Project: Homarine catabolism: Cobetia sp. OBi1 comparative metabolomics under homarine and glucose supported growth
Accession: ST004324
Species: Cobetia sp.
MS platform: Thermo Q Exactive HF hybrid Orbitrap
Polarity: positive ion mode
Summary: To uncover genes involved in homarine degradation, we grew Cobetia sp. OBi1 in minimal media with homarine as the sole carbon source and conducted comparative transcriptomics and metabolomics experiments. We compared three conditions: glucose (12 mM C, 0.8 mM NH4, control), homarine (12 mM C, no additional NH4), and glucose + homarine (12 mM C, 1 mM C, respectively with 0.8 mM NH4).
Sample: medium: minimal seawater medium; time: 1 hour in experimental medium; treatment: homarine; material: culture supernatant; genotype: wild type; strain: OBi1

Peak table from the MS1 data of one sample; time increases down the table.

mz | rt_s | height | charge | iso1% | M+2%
325.081 | 39 | 1.9e4 | - | - | -
87.056 | 40 | 1.1e5 | - | - | -
278.066 | 40 | 3.2e4 | - | - | -
399.109 | 40 | 3.1e4 | - | - | -
167.107 | 40 | 2.5e4 | - | - | -
423.157 | 40 | 2.4e4 | - | - | -
188.128 | 40 | 2.0e4 | - | - | -
209.013 | 41 | 8.5e4 | - | - | -
299.044 | 41 | 3.8e4 | - | - | -
89.108 | 42 | 2.0e5 | - | - | -
243.055 | 43 | 2.2e4 | - | - | -
437.346 | 44 | 2.1e4 | - | - | -
105.075 | 45 | 5.1e4 | - | - | -
201.045 | 45 | 2.3e4 | - | - | -
177.114 | 45 | 2.2e4 | - | - | -
299.155 | 45 | 2.2e4 | - | - | -
189.135 | 46 | 2.0e4 | - | - | -
213.160 | 46 | 2.9e4 | - | - | -
282.031 | 46 | 2.4e4 | - | - | -
124.112 | 46 | 2.0e4 | - | - | -
157.097 | 46 | 1.9e4 | - | - | -
383.114 | 47 | 3.2e4 | - | - | -
431.385 | 47 | 2.6e4 | - | - | -
122.082 | 48 | 2.0e5 | - | - | -
465.378 | 48 | 2.2e4 | - | - | -
175.098 | 48 | 2.2e4 | - | - | -
153.091 | 48 | 2.1e4 | - | - | -
81.045 | 49 | 1.3e5 | - | - | -
120.056 | 49 | 1.9e4 | - | - | -
318.301 | 50 | 2.3e4 | - | - | -
344.299 | 50 | 2.2e4 | - | - | -
231.251 | 50 | 2.2e4 | - | - | -
145.097 | 50 | 2.1e4 | - | - | -
416.374 | 50 | 2.0e4 | - | - | -
128.954 | 51 | 3.8e4 | - | - | -
93.045 | 51 | 3.7e4 | - | - | -
500.191 | 51 | 2.0e4 | - | - | -
203.101 | 51 | 2.0e4 | - | - | -
275.118 | 52 | 4.9e4 | - | - | -
407.050 | 52 | 2.5e4 | - | - | -
208.021 | 52 | 2.2e4 | - | - | -
187.087 | 52 | 1.9e4 | - | - | -
166.087 | 52 | 1.9e4 | - | - | -
108.058 | 53 | 2.0e4 | - | - | -
314.148 | 54 | 2.6e4 | - | - | -
134.072 | 54 | 2.0e4 | - | - | -
200.969 | 55 | 2.1e4 | - | - | -
82.066 | 56 | 1.9e4 | - | - | -
207.018 | 57 | 1.8e5 | - | - | -
112.062 | 57 | 7.4e4 | - | - | -
354.052 | 57 | 6.3e4 | - | - | -
493.328 | 57 | 3.2e4 | - | - | -
209.154 | 57 | 2.4e4 | - | - | -
288.944 | 57 | 2.0e4 | - | - | -
338.057 | 58 | 6.8e4 | - | - | -
127.073 | 58 | 6.7e4 | - | - | -
180.102 | 58 | 2.0e4 | - | - | -
405.054 | 59 | 6.5e4 | - | - | -
169.002 | 59 | 3.0e4 | - | - | -
127.062 | 59 | 2.2e4 | - | - | -
244.264 | 60 | 3.9e4 | - | - | -
371.093 | 60 | 2.6e4 | - | - | -
515.161 | 60 | 2.3e4 | - | - | -
121.029 | 60 | 2.3e4 | - | - | -
511.069 | 60 | 2.2e4 | - | - | -
161.096 | 61 | 4.7e4 | - | - | -
343.155 | 61 | 2.6e4 | - | - | -
138.092 | 61 | 2.4e4 | - | - | -
227.475 | 61 | 2.1e4 | - | - | -
721.507 | 61 | 1.9e4 | - | - | -
243.207 | 62 | 2.5e4 | - | - | -
349.166 | 62 | 2.4e4 | - | - | -
398.041 | 62 | 2.1e4 | - | - | -
100.113 | 63 | 1.9e5 | - | - | -
313.176 | 63 | 2.7e4 | - | - | -
365.317 | 63 | 1.9e4 | - | - | -
416.374 | 63 | 1.9e4 | - | - | -
216.113 | 64 | 4.8e4 | - | - | -
279.060 | 64 | 3.4e4 | - | - | -
375.157 | 64 | 3.3e4 | - | - | -
478.208 | 64 | 3.2e4 | - | - | -
120.081 | 64 | 2.6e4 | - | - | -
681.484 | 64 | 2.0e4 | - | - | -
183.010 | 64 | 2.0e4 | - | - | -
499.188 | 65 | 9.5e4 | - | - | -
256.264 | 65 | 4.0e4 | - | - | -
521.170 | 65 | 2.7e4 | - | - | -
295.026 | 65 | 2.1e4 | - | - | -
107.086 | 65 | 2.0e4 | - | - | -
159.031 | 65 | 1.9e4 | - | - | -
87.092 | 66 | 1.5e5 | - | - | -
187.144 | 66 | 2.4e4 | - | - | -
314.148 | 66 | 2.2e4 | - | - | -
227.471 | 66 | 2.0e4 | - | - | -
358.234 | 66 | 1.9e4 | - | - | -
105.045 | 67 | 7.3e4 | - | - | -
250.051 | 67 | 4.0e4 | - | - | -
384.403 | 67 | 3.0e4 | - | - | -
201.045 | 67 | 1.9e4 | - | - | -
108.045 | 67 | 1.9e4 | - | - | -
261.121 | 68 | 2.8e4 | - | - | -
129.077 | 68 | 2.0e4 | - | - | -
241.111 | 69 | 8.2e4 | - | - | -
207.124 | 69 | 2.6e4 | - | - | -
133.076 | 69 | 2.3e4 | - | - | -
360.180 | 70 | 8.5e4 | - | - | -
272.970 | 70 | 7.6e4 | - | - | -
353.936 | 70 | 4.9e4 | - | - | -
313.997 | 70 | 2.8e4 | - | - | -
230.085 | 70 | 2.0e4 | - | - | -
262.092 | 71 | 6.3e4 | - | - | -
336.327 | 71 | 4.9e4 | - | - | -
240.143 | 71 | 4.0e4 | - | - | -
178.058 | 71 | 2.8e4 | - | - | -
164.082 | 71 | 1.9e4 | - | - | -
75.101 | 72 | 2.0e5 | - | - | -
163.098 | 72 | 3.7e4 | - | - | -
472.177 | 72 | 2.7e4 | - | - | -
229.200 | 72 | 1.9e4 | - | - | -
146.981 | 73 | 7.2e4 | - | - | -
302.115 | 73 | 6.1e4 | - | - | -
318.301 | 73 | 2.5e4 | - | - | -
169.134 | 73 | 2.0e4 | - | - | -
138.066 | 74 | 3.6e4 | - | - | -
500.191 | 74 | 1.9e4 | - | - | -
154.087 | 75 | 2.3e4 | - | - | -
208.021 | 75 | 2.2e4 | - | - | -
251.992 | 76 | 4.5e4 | - | - | -
371.327 | 76 | 2.8e4 | - | - | -
258.280 | 76 | 2.7e4 | - | - | -
213.065 | 76 | 2.6e4 | - | - | -
272.259 | 76 | 1.9e4 | - | - | -
113.060 | 76 | 1.9e4 | - | - | -
60.065 | 76 | 2.1e5 | - | - | -
128.082 | 77 | 2.3e4 | - | - | -
128.144 | 77 | 2.0e4 | - | - | -
464.374 | 78 | 6.1e4 | 1 | 33 | -
275.278 | 78 | 3.0e4 | - | - | -
355.935 | 78 | 2.2e4 | - | - | -
211.108 | 78 | 2.1e4 | - | - | -
334.311 | 78 | 1.9e4 | - | - | -
325.081 | 78 | 1.9e4 | - | - | -
223.977 | 79 | 5.3e4 | - | - | -
167.093 | 79 | 2.8e4 | - | - | -
126.103 | 79 | 2.5e4 | - | - | -
282.031 | 79 | 2.0e4 | - | - | -
126.092 | 79 | 1.9e4 | - | - | -
139.988 | 80 | 1.0e5 | - | - | -
106.053 | 80 | 5.4e4 | - | - | -
162.103 | 80 | 2.3e4 | - | - | -
177.114 | 80 | 2.1e4 | - | - | -
136.112 | 80 | 1.9e4 | - | - | -
420.215 | 82 | 2.5e4 | - | - | -
152.071 | 82 | 2.0e4 | - | - | -
105.045 | 83 | 6.9e4 | - | - | -
158.986 | 83 | 2.2e4 | - | - | -
201.045 | 83 | 2.1e4 | - | - | -
153.077 | 83 | 1.9e4 | - | - | -
155.155 | 85 | 1.9e4 | - | - | -
370.148 | 86 | 4.7e4 | - | - | -
702.215 | 86 | 3.1e4 | - | - | -
440.153 | 87 | 7.9e4 | - | - | -
412.122 | 87 | 6.6e4 | - | - | -
708.513 | 87 | 6.1e4 | - | - | -
680.481 | 87 | 5.5e4 | 1 | 36 | -
628.196 | 87 | 5.3e4 | - | - | -
554.177 | 87 | 5.2e4 | - | - | -
536.166 | 87 | 3.8e4 | - | - | -
663.454 | 87 | 2.7e4 | - | - | -
191.111 | 87 | 2.5e4 | - | - | -
428.276 | 87 | 2.1e4 | - | - | -
356.132 | 88 | 1.9e5 | 1 | 27 | -
386.153 | 88 | 9.0e4 | 1 | 30 | -
358.202 | 88 | 7.8e4 | 1 | 23 | -
311.164 | 88 | 3.2e4 | - | - | -
466.078 | 88 | 2.5e4 | - | - | -
610.184 | 88 | 2.0e4 | - | - | -
326.085 | 89 | 5.4e4 | - | - | -
316.285 | 89 | 2.2e4 | - | - | -
354.170 | 90 | 6.8e4 | - | - | -
236.165 | 90 | 6.1e4 | - | - | -
372.181 | 90 | 3.9e4 | - | - | -
370.202 | 91 | 1.8e5 | 1 | 19 | -
356.243 | 91 | 7.3e4 | - | - | -
388.212 | 91 | 6.1e4 | - | - | -
364.197 | 91 | 4.4e4 | - | - | -
224.100 | 91 | 4.0e4 | - | - | -
310.202 | 91 | 4.0e4 | - | - | -
390.228 | 91 | 3.1e4 | - | - | -
151.098 | 91 | 2.8e4 | - | - | -
326.175 | 92 | 2.0e5 | 1 | 29 | -
292.100 | 92 | 1.8e5 | 1 | 16 | -
386.196 | 92 | 1.2e5 | - | - | -
314.085 | 92 | 1.1e5 | - | - | -
141.030 | 92 | 1.0e5 | - | - | -
311.186 | 92 | 9.1e4 | - | - | -
344.186 | 92 | 8.7e4 | - | - | -
341.218 | 92 | 8.4e4 | - | - | -
342.117 | 92 | 6.6e4 | - | - | -
314.233 | 92 | 5.9e4 | - | - | -
